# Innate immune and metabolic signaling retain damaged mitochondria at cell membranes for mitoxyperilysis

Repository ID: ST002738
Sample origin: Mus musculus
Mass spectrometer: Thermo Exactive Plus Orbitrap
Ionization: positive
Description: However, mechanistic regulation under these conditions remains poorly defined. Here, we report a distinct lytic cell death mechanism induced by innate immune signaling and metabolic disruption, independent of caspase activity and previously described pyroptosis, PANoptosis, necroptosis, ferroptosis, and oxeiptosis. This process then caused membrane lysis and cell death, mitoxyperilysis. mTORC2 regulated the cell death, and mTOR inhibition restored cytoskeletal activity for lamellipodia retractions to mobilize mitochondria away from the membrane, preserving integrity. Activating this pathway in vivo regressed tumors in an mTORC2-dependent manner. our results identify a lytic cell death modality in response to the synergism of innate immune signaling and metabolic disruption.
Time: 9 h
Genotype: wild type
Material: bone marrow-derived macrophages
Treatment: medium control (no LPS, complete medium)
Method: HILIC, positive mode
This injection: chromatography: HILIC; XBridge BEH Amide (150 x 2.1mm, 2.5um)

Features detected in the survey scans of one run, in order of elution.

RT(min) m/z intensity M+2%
16.26 423.2126 5.7e6 -
16.26 302.1136 5.6e6 -
16.26 700.1183 5.4e6 -
16.26 748.1546 5.1e6 -
16.26 782.1207 5.1e6 -
16.26 830.1586 5.0e6 -
16.26 823.1228 4.9e6 -
16.26 796.1922 4.6e6 -
16.26 618.1156 4.6e6 -
16.26 878.1950 4.3e6 -
16.26 837.1930 3.8e6 -
16.26 714.1898 3.3e6 -
16.26 789.6580 3.3e6 -
16.26 707.6556 3.2e6 -
16.26 755.1903 3.0e6 -
16.26 577.1152 2.9e6 -
16.26 543.6515 2.9e6 -
16.34 768.0493 3.9e6 -
16.34 891.0538 3.7e6 -
16.34 809.0510 3.5e6 -
16.34 727.0487 3.5e6 -
16.34 850.0515 3.3e6 -
16.45 515.0070 2.0e8 -
16.45 843.0158 5.7e7 -
16.45 598.0130 1.7e7 -
16.45 720.0128 6.9e6 -
16.53 802.0153 1.1e7 -
16.53 244.9534 6.9e6 32
16.56 762.0168 1.3e7 -
16.56 761.5150 3.4e6 -
16.60 843.5176 4.9e6 -
16.68 679.0109 8.6e7 -
16.68 599.0145 4.0e6 -
16.68 681.0160 3.8e6 -
16.72 516.0104 2.6e7 -
16.72 884.0179 9.3e6 -
16.72 884.5196 4.7e6 -
16.72 153.9907 3.7e6 -
16.72 564.0047 3.1e6 -
16.75 761.0133 6.4e7 -
